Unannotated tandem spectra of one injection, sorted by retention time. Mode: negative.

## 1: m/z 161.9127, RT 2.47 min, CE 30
61.9870|15%
115.9195|100%
161.9128|30%

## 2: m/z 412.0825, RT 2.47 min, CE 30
61.9870|100%
187.0329|16%

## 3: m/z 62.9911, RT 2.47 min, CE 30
62.9841|100%
62.9908|30%

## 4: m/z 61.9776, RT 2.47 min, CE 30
61.9870|100%

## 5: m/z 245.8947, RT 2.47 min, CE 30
61.9870|100%
199.9013|39%
245.8947|33%

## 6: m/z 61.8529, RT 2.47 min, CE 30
61.9870|100%

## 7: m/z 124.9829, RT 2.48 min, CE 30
50.5645|36%
59.9275|43%
61.0604|39%
61.9871|100%
75.5478|39%

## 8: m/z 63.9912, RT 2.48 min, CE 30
63.9913|100%

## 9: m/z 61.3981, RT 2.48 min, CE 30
61.3991|100%
61.5782|62%
61.5823|93%

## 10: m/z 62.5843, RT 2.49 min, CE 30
61.9869|100%
62.9839|4%
62.9910|1%

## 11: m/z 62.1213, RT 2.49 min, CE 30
61.9870|100%

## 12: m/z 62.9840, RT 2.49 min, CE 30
62.9841|100%
62.9910|31%

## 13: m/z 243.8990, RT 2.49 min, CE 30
61.9870|100%
197.9059|44%
243.8994|44%

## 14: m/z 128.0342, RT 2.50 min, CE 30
50.2088|2%
82.0772|2%
82.4014|3%
103.7455|2%
128.0343|100%

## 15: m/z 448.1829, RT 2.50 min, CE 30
61.9870|100%

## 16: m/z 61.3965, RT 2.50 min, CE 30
61.3962|73%
61.5789|22%
61.7235|11%
61.8531|100%

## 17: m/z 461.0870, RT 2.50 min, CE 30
61.9870|100%
220.0612|6%

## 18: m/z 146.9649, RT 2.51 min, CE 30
61.9870|100%

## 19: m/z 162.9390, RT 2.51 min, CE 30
61.9870|100%
116.9197|18%

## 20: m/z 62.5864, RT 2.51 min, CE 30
61.9869|100%
62.9839|3%
62.9910|1%

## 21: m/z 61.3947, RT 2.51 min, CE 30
61.3936|66%
61.3976|32%
61.5780|23%
61.8537|100%

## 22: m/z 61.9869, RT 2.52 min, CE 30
61.9870|100%

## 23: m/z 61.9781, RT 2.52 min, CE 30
61.9870|100%

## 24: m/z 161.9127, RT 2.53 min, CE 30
61.9870|12%
115.9195|100%
161.9128|30%

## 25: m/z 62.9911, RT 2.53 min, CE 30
62.9841|100%
62.9909|31%

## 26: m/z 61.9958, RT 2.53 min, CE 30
61.9870|100%

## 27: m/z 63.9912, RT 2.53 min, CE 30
63.9913|100%

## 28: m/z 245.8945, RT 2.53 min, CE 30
61.9870|100%
199.9012|41%
245.8947|42%

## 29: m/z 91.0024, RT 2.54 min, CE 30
51.5357|94%
52.6754|100%

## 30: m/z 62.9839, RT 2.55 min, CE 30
62.9841|100%
62.9910|30%

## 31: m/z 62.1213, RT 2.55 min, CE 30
61.9870|100%

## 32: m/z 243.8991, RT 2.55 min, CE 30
61.9870|100%
197.9060|44%
243.8993|44%

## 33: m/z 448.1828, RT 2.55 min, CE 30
61.9870|100%

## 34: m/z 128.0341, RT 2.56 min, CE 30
58.7268|2%
66.0019|2%
66.4134|2%
88.1844|2%
128.0343|100%

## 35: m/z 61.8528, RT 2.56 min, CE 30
61.9870|100%

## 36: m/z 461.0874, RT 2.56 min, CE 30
61.9870|100%
220.0611|4%

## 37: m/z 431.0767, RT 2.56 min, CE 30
61.9870|100%
190.0503|9%

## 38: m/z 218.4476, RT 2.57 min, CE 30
61.9871|100%
90.4906|59%
92.6363|59%
136.1068|57%
203.3076|66%
209.6239|56%

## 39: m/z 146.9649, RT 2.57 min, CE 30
61.9870|100%

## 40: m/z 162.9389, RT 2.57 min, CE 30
61.9870|100%
116.9197|17%

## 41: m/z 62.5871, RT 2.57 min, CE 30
61.9869|100%
62.9839|3%
62.9910|1%

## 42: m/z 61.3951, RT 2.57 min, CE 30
61.3939|100%
61.3978|28%
61.5796|27%
61.7235|13%
61.8528|65%

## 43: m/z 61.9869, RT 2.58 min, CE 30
61.9870|100%

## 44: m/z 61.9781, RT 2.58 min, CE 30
61.9870|100%

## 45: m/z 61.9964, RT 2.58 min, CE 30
61.9870|100%

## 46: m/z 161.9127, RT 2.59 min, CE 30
61.9870|15%
115.9195|100%
161.9127|30%

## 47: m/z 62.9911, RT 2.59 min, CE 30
62.9841|100%
62.9910|31%

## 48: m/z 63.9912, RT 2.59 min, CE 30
63.9913|100%

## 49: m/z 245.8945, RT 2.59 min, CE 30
61.9870|100%
199.9013|41%
245.8948|41%

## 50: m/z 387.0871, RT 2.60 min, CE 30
61.9870|100%

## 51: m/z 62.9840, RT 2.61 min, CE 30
62.9841|100%
62.9909|30%

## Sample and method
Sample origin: Arabidopsis thaliana
MS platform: Thermo Q Exactive HF hybrid Orbitrap
Material: plant tissue
Method: HILIC amide, negative mode
Dataset: Arabidopsis Nit1 knockout metabolomics
